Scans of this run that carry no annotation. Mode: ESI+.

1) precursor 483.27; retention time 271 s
103.47:77 125.10:81 136.92:68 155.02:100 199.16:74 230.92:81 237.23:74 238.80:80 265.13:74 270.28:69 310.91:80 311.26:999 312.26:280 313.26:114 313.32:65 358.41:74 366.42:71 390.03:66 409.11:66 410.83:69 422.54:75 422.91:66 425.21:78 427.06:69 427.50:78 430.43:86 432.64:84 433.49:81 433.92:68 440.46:72 441.08:72 447.25:180 449.26:78 450.86:75 464.88:74 480.86:69

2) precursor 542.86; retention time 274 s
250.94:442 280.93:526 298.11:505 330.97:463 350.89:431 390.85:536 396.74:463 399.36:515 411.87:421 428.86:452 431.20:410 438.35:484 446.86:673 450.40:558 460.33:473 464.88:999 464.95:442 465.88:673 466.87:452 472.27:526 474.79:400 475.93:421 480.49:558 482.90:494 483.89:494 489.48:484 498.34:421 498.50:536 498.66:484 500.97:473 501.13:473 503.02:484 507.50:599 516.21:442 516.52:568 532.05:400

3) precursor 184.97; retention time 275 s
97.97:369 100.96:411 104.38:210 104.96:160 106.96:336 112.17:395 115.97:411 116.98:269 120.79:210 124.97:428 125.94:428 133.98:999 134.48:495 134.94:344 138.02:453 138.96:269 141.95:344 142.98:923 144.00:395 144.99:546 146.96:403 148.95:302 152.96:369 153.97:285 154.58:537 156.98:462 164.96:462 165.48:487 166.95:319 166.97:361 169.89:411 172.09:285 172.96:378 174.98:243 185.07:218 185.11:319

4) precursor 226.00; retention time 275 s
101.95:356 120.95:169 122.97:165 123.97:217 130.50:243 137.97:178 138.96:200 140.98:200 143.96:174 156.92:256 156.98:452 158.93:230 160.91:178 166.96:695 167.92:221 168.98:221 169.89:182 174.98:421 175.90:174 179.06:152 180.13:274 182.44:217 182.63:161 184.94:169 184.97:999 186.98:152 189.12:148 192.97:282 196.95:226 198.14:152 200.95:417 201.43:239 202.97:221 207.98:204 224.45:230 226.00:269

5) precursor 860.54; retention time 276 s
114.05:395 128.08:562 191.10:343 207.00:375 212.10:552 218.11:323 278.14:395 293.78:260 302.13:260 369.31:999 370.31:458 414.20:281 425.31:468 432.20:437 432.23:250 450.22:697 451.22:302 545.72:375 552.30:302 602.31:323 646.74:354 682.72:406 707.44:281 729.68:333 759.68:302 766.70:291 788.64:333 791.61:583 791.66:427 801.62:291 814.62:375 834.07:375 842.49:375 856.72:333 857.92:302 860.53:770

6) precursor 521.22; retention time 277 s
138.99:380 187.07:639 210.97:460 223.85:400 224.94:549 287.95:470 311.19:370 318.92:559 329.22:440 333.78:380 338.86:549 389.37:390 401.84:470 419.85:450 420.85:420 437.89:380 439.85:440 442.49:430 448.84:380 474.75:500 476.69:460 477.73:370 480.82:649 482.39:470 487.13:589 491.84:450 494.10:529 498.49:519 498.56:480 498.99:490 501.80:490 507.51:490 507.99:420 518.22:440 521.21:999 521.34:370

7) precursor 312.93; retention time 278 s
149.06:323 157.99:298 158.94:236 186.92:273 187.91:348 195.75:310 232.93:236 233.95:627 246.88:329 251.13:248 258.90:292 261.09:453 263.88:279 269.95:279 270.94:323 271.43:242 272.88:335 272.92:292 273.42:335 276.91:707 277.92:298 278.93:248 282.99:230 283.90:329 284.92:236 287.94:236 288.92:242 289.90:267 290.56:416 294.92:999 295.92:410 296.92:254 299.93:242 305.59:379 312.93:279 313.22:279

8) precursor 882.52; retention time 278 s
141.92:225 268.27:250 412.12:171 450.22:171 459.07:195 523.12:219 532.49:262 574.83:213 604.41:146 608.36:165 636.19:219 637.69:305 664.43:183 676.68:219 692.42:171 702.60:286 708.38:390 711.45:171 713.68:238 719.62:244 742.81:274 747.30:158 750.96:244 755.12:183 759.91:165 761.49:177 778.51:213 784.20:231 794.65:231 805.65:372 807.59:238 824.46:195 825.69:231 840.59:262 882.52:999 882.60:207

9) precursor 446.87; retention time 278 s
173.04:714 189.04:649 207.04:610 232.93:688 238.05:571 283.11:584 284.87:636 285.71:791 289.23:779 311.08:636 315.64:584 315.86:714 319.89:584 320.89:700 321.09:571 321.60:675 340.70:765 341.24:818 350.14:661 360.85:804 363.85:571 368.23:571 368.88:921 372.88:571 397.34:675 412.85:934 414.87:791 418.54:765 419.73:856 424.85:661 428.74:558 429.66:726 435.80:753 440.73:999 443.28:571 446.72:584

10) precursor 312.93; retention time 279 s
128.07:197 194.90:197 217.43:170 218.92:204 231.92:181 233.90:193 236.03:181 240.00:208 249.90:189 250.93:216 252.04:235 252.91:189 260.89:193 260.92:224 266.84:174 267.93:181 269.92:189 271.93:181 272.93:201 272.96:181 276.91:409 278.94:185 281.88:193 286.42:220 286.90:177 290.40:224 290.89:181 294.92:999 295.91:320 296.24:208 297.24:243 299.90:243 300.41:220 301.91:174 312.94:382 313.22:201

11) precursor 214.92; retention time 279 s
99.39:243 133.99:315 134.94:387 135.08:459 143.99:351 150.97:297 155.94:117 156.97:189 160.93:306 166.93:495 166.95:162 168.79:216 169.94:441 171.99:324 172.08:162 174.99:378 175.94:405 182.94:450 183.09:324 184.48:486 185.11:162 191.94:450 192.44:999 193.94:369 193.98:189 198.94:306 200.95:819 201.02:459 201.45:396 202.95:441 203.93:261 209.95:432 210.95:378 212.56:279 214.92:288 215.14:234

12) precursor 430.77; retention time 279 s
109.10:494 115.13:452 117.08:431 129.48:547 167.67:473 249.09:421 256.70:410 271.20:400 284.12:421 311.38:620 316.85:452 320.84:536 326.35:463 337.92:442 340.88:421 346.86:484 359.99:641 360.89:526 364.91:789 368.88:452 369.87:484 369.95:526 371.33:641 372.16:589 375.87:452 382.88:494 386.88:452 395.87:400 396.84:999 399.01:484 405.16:515 406.74:620 411.01:610 424.83:400 428.22:547 430.78:463

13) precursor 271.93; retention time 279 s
131.02:391 149.06:335 155.88:272 156.89:272 176.95:314 177.04:307 182.20:349 191.96:259 194.91:384 198.93:280 202.89:433 203.92:335 209.95:280 214.92:405 214.95:328 214.99:272 216.94:259 218.92:314 222.89:286 222.96:259 226.45:280 232.93:293 242.92:321 243.94:293 244.13:272 249.44:335 253.11:328 253.41:363 256.94:447 260.91:999 262.15:335 262.94:293 265.14:272 265.43:293 269.91:433 270.32:265

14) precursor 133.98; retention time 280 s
120.95:192 121.97:214 133.98:999

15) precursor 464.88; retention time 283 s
116.93:763 153.00:860 174.10:652 254.88:638 276.49:694 279.21:708 295.29:638 303.09:874 309.92:624 325.28:902 329.48:694 333.81:611 336.18:611 336.40:638 341.25:652 366.88:999 367.36:749 368.18:860 368.89:680 380.86:680 385.55:624 385.84:652 388.17:624 392.47:694 397.51:624 403.84:763 412.32:721 413.51:611 416.21:763 425.85:736 439.23:652 446.86:791 448.28:680 457.33:708 464.74:763 465.25:846

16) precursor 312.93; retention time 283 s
101.95:251 134.39:345 140.92:374 142.72:251 146.92:431 158.94:251 214.10:259 250.94:309 252.93:453 253.43:352 254.92:374 258.90:999 260.90:288 272.89:280 274.89:359 275.59:309 276.91:704 277.90:316 281.58:266 281.89:323 282.95:273 286.90:345 287.93:266 290.41:367 290.94:259 291.40:345 293.39:367 294.92:481 295.92:323 296.91:331 297.91:597 299.92:395 300.40:359 300.91:280 301.90:288 312.93:481

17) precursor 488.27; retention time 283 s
97.60:312 116.07:280 186.75:280 226.01:312 256.09:274 278.04:293 280.43:305 283.90:439 285.07:363 310.92:337 323.05:286 332.87:382 338.69:356 368.89:433 374.82:535 375.46:293 383.15:325 388.84:280 390.89:356 392.86:280 398.81:280 400.89:325 410.85:426 416.90:293 423.82:401 426.83:325 428.85:687 436.22:375 446.86:732 464.88:999 465.83:299 466.89:490 469.15:318 484.93:312 485.76:363 488.27:910

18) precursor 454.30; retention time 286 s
95.10:236 116.92:242 131.08:252 133.06:285 185.68:242 198.05:220 212.03:231 213.92:274 282.28:215 313.28:999 314.28:242 327.88:247 340.86:220 342.24:220 346.86:311 350.87:220 360.24:263 360.99:220 377.21:247 380.84:236 383.12:311 391.88:258 392.54:236 408.51:306 411.83:226 412.22:247 412.84:199 415.81:279 418.34:306 422.84:236 432.21:215 433.75:215 434.34:317 438.30:210 451.23:290 451.87:199

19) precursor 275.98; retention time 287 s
98.42:131 125.14:122 134.94:95 150.02:95 152.95:203 162.93:90 168.92:95 170.05:95 181.97:95 184.91:92 194.91:115 197.89:143 198.93:503 198.97:108 212.92:113 214.93:95 215.02:92 216.94:771 230.93:104 232.93:157 233.94:129 234.95:999 235.27:118 236.95:191 239.97:106 242.93:120 244.92:125 248.93:134 249.44:168 250.94:155 252.96:254 253.01:136 257.72:102 257.97:208 258.96:104 261.91:150

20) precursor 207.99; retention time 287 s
101.54:258 104.84:306 120.96:238 125.99:61 140.96:272 142.43:353 144.00:306 144.51:217 151.03:279 155.11:122 156.94:347 156.98:88 163.99:211 164.97:320 166.96:496 172.97:258 174.98:190 175.96:326 176.98:313 177.62:306 182.98:374 184.93:279 184.97:999 185.01:279 185.96:646 188.93:34 191.91:122 191.94:313 192.96:251 193.00:326 193.46:184 193.95:279 196.46:320 196.91:177 207.99:421

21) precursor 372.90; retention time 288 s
210.56:221 232.61:269 274.86:269 279.89:317 284.91:221 290.03:401 293.87:287 294.12:341 302.90:269 304.40:233 306.91:293 311.87:371 312.86:365 312.91:245 314.19:293 314.30:263 316.88:401 316.91:239 317.38:335 317.56:299 318.87:293 318.97:323 319.37:311 319.62:311 321.39:305 328.20:293 332.89:221 339.44:329 340.94:275 343.88:263 346.38:305 346.87:269 354.19:281 354.89:999 355.01:227 355.89:221

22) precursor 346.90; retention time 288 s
176.90:308 183.90:489 212.93:563 222.43:330 230.93:999 233.89:361 237.87:276 238.26:500 266.83:319 268.87:468 272.37:149 281.11:298 288.89:500 292.00:372 293.06:510 295.58:436 300.59:723 302.89:276 304.91:298 306.86:244 307.25:202 308.91:425 311.20:340 312.93:266 316.17:500 318.22:542 318.40:361 320.91:606 322.54:457 322.94:128 325.11:404 327.21:117 330.39:446 336.88:159 338.91:701 345.21:351

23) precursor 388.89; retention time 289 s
149.03:477 219.95:412 252.93:431 264.87:431 273.09:440 274.08:486 282.88:477 288.89:449 291.89:999 292.87:422 293.90:367 297.91:458 300.75:467 305.89:431 310.03:367 311.01:412 314.22:385 314.38:458 318.90:962 319.87:412 328.88:486 330.89:422 332.86:403 333.17:403 334.21:449 338.87:412 342.89:412 345.88:431 348.60:559 350.37:477 352.88:403 358.91:541 359.01:541 360.87:431 386.88:458 388.63:550

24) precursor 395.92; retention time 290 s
237.32:571 271.93:439 299.92:505 300.90:516 305.86:582 306.37:790 307.84:439 309.89:549 312.84:472 313.18:527 316.87:549 318.87:439 329.20:549 329.86:483 329.91:472 341.95:659 344.09:516 344.89:637 346.37:505 347.86:439 349.87:648 354.88:450 354.97:472 359.53:450 359.89:516 360.37:494 360.89:538 372.08:648 372.90:472 373.18:450 377.90:999 378.88:461 378.91:439 379.91:527 383.87:637 384.10:439

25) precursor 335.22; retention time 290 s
101.95:162 190.90:214 194.94:271 224.94:252 231.90:238 232.93:262 249.94:243 252.41:185 258.89:166 267.17:238 268.93:228 269.04:219 272.89:190 276.91:795 277.21:252 277.89:304 292.40:205 293.63:304 294.28:205 294.42:233 294.92:533 296.88:276 299.93:190 300.23:281 300.39:176 307.40:247 310.88:214 311.88:171 312.93:185 317.11:205 317.94:228 321.91:238 331.90:200 332.20:228 335.15:209 335.22:999

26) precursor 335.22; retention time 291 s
166.81:85 172.58:81 230.08:122 249.03:97 256.88:95 258.90:156 261.03:99 261.87:120 264.88:105 269.92:99 276.91:213 277.92:93 279.89:83 290.84:101 294.92:353 294.95:103 295.92:103 298.87:105 301.96:105 306.90:107 308.21:111 308.90:85 309.41:85 309.89:113 310.90:89 311.13:93 311.92:101 312.94:168 317.93:122 318.87:87 318.94:109 322.89:91 324.37:95 326.14:87 332.94:93 335.22:999

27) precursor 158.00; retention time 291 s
97.96:549 98.96:549 100.68:180 106.07:390 106.96:500 106.99:999 108.45:290 110.94:100 116.98:519 118.90:300 119.22:400 124.98:579 125.00:370 125.98:589 126.52:390 133.98:999 134.94:639 135.73:350 141.98:410 142.99:599 150.54:280 151.57:579 152.96:649

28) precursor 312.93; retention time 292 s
99.08:292 134.94:236 175.00:365 179.14:258 184.12:326 197.15:258 198.09:230 202.90:286 206.42:303 211.51:264 214.92:331 235.18:258 238.89:253 249.91:258 258.90:443 260.90:275 263.87:314 266.23:236 266.63:247 267.40:376 269.92:466 275.13:303 276.91:550 278.91:292 286.90:387 290.89:292 292.43:298 294.92:999 295.23:253 296.92:270 299.90:505 300.41:320 301.42:281 309.89:247 311.25:253 312.93:410

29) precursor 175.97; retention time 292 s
97.96:140 97.99:462 106.99:623 124.97:451 130.01:505 131.00:183 132.05:312 134.94:472 134.99:548 135.18:451 138.95:999 152.95:462 153.05:472 156.97:483 157.96:376 158.97:472 160.15:226 164.96:494 167.02:494 172.97:505 175.98:462 176.01:537

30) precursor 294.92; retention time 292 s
107.55:377 122.06:526 140.91:377 158.93:438 179.10:394 183.97:464 186.94:350 199.95:394 214.92:999 215.89:377 226.93:368 232.89:464 232.93:359 233.92:403 234.96:394 235.95:421 236.20:464 238.94:552 244.42:386 245.41:447 250.97:368 252.08:386 254.92:342 257.25:430 259.89:386 260.91:350 263.91:500 266.99:456 267.91:421 269.92:535 270.08:447 270.42:789 272.89:456 272.92:368 275.97:403 278.24:526

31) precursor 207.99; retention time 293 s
105.94:251 106.00:245 107.09:258 111.86:348 120.95:251 125.99:445 126.01:335 132.90:161 138.96:348 139.93:129 140.96:239 141.02:264 143.95:342 148.94:342 156.98:400 165.94:322 166.96:741 167.01:380 170.96:361 174.95:290 174.99:677 175.11:367 177.12:316 180.54:129 184.13:290 184.19:348 184.97:999 185.10:342 186.97:180 191.66:155 192.96:348 194.11:258 195.46:290 204.95:264 205.15:342 207.99:219

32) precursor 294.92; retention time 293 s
158.93:317 214.92:999 216.39:200 230.93:209 231.03:204 232.93:660 233.96:191 243.38:204 246.42:187 249.94:191 250.94:195 252.91:269 252.95:187 255.40:221 255.90:256 255.98:174 256.45:243 257.24:187 258.91:200 260.91:178 261.41:200 261.94:287 263.93:191 267.91:230 269.92:182 269.97:221 271.43:256 272.07:221 272.92:226 273.24:221 278.90:200 284.58:278 287.90:191 289.90:213 294.92:191 295.15:221

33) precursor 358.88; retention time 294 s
133.99:387 158.60:571 186.92:601 234.86:377 240.95:459 242.92:428 247.24:398 264.88:489 270.91:500 273.42:459 279.88:479 290.89:999 291.42:734 299.89:377 303.90:459 304.92:418 309.40:469 309.88:540 314.88:469 318.88:571 326.85:387 329.23:500 329.89:520 330.89:652 334.92:428 335.54:612 336.91:387 337.90:418 338.87:428 340.88:479 343.40:591 346.39:387 346.88:469 350.87:479 359.18:408 359.21:601

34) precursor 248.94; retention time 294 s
108.00:420 145.95:430 158.44:514 158.93:906 162.94:458 164.97:401 165.42:401 167.92:373 183.43:392 184.97:476 185.59:579 187.09:411 189.34:486 190.95:336 193.95:504 194.09:420 196.94:383 200.58:476 202.93:458 203.45:514 203.94:560 204.07:336 205.92:448 212.94:999 213.04:355 213.92:430 217.46:364 220.94:439 222.93:458 229.08:355 230.93:373 237.06:411 237.33:401 246.93:364 248.93:392 248.95:355

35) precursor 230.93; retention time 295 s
117.20:576 134.95:779 140.91:694 142.97:745 144.06:694 145.95:813 148.98:796 158.94:660 164.93:745 166.95:643 171.96:745 173.93:762 178.92:711 182.92:965 184.93:576 185.61:965 185.90:779 191.94:863 191.98:863 196.13:982 196.95:880 197.97:711 200.95:863 202.07:541 204.93:626 207.04:829 208.43:999 208.96:626 209.95:965 209.98:406 212.93:813 214.91:762 227.96:779 229.14:796 229.27:829 230.93:576

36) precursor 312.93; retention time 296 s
156.89:377 166.93:418 186.92:524 218.87:328 223.44:483 224.90:418 234.40:328 238.79:352 241.45:450 242.90:532 249.71:508 250.95:475 254.87:344 256.99:401 258.89:450 266.91:491 267.91:467 269.28:360 269.89:639 270.95:459 274.90:352 276.91:934 276.93:786 277.90:410 278.92:573 281.89:450 290.90:401 294.85:385 294.92:999 295.42:369 295.89:434 296.92:500 299.91:483 300.40:418 306.91:450 312.93:811

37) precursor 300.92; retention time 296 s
145.53:438 162.92:489 194.91:866 197.90:367 212.92:428 213.92:357 216.93:479 218.91:459 220.92:479 220.96:438 227.56:775 230.92:999 232.15:438 235.43:377 244.43:398 244.93:520 248.93:367 250.95:377 252.91:601 254.44:622 258.05:500 258.24:398 259.10:387 259.92:479 263.27:591 267.92:520 270.93:398 271.92:673 276.95:612 276.97:387 286.31:560 290.25:642 290.90:816 294.43:398 294.95:357 300.88:398

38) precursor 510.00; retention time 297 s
108.11:510 111.55:744 229.05:404 322.40:489 326.66:999 340.91:330 344.11:584 397.84:414 412.85:383 417.84:457 428.81:521 431.89:446 434.84:489 438.82:701 445.48:425 446.84:404 448.32:553 453.33:319 460.31:457 471.06:330 472.84:436 474.87:404 476.08:446 476.81:553 484.84:414 485.84:383 489.18:436 490.30:521 492.78:404 492.90:372 493.72:574 501.94:531 507.45:393 509.68:468 509.81:404 510.20:521

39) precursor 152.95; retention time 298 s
106.96:290 107.20:262 109.40:218 110.02:167 110.11:206 110.97:218 111.02:246 113.94:179 113.97:234 116.93:173 128.01:206 131.03:223 132.48:123 134.94:999 143.99:112 145.72:380 151.09:268 152.95:759

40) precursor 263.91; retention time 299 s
97.00:131 134.94:680 144.93:192 165.95:314 167.25:263 169.90:211 174.89:141 181.94:244 182.94:239 186.04:192 194.44:216 198.96:202 199.96:258 200.93:145 200.95:155 212.91:183 216.94:258 217.97:225 218.94:169 220.05:216 221.01:188 221.93:206 222.67:258 223.11:263 228.97:202 231.45:230 234.12:267 234.94:216 236.95:160 237.93:197 243.97:239 244.93:999 245.94:389 249.92:206 254.98:178 263.93:235

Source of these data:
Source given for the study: Montastraea annularis
MS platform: maXis
Method: maXis
Study: M annularis microbial community isolates
MassIVE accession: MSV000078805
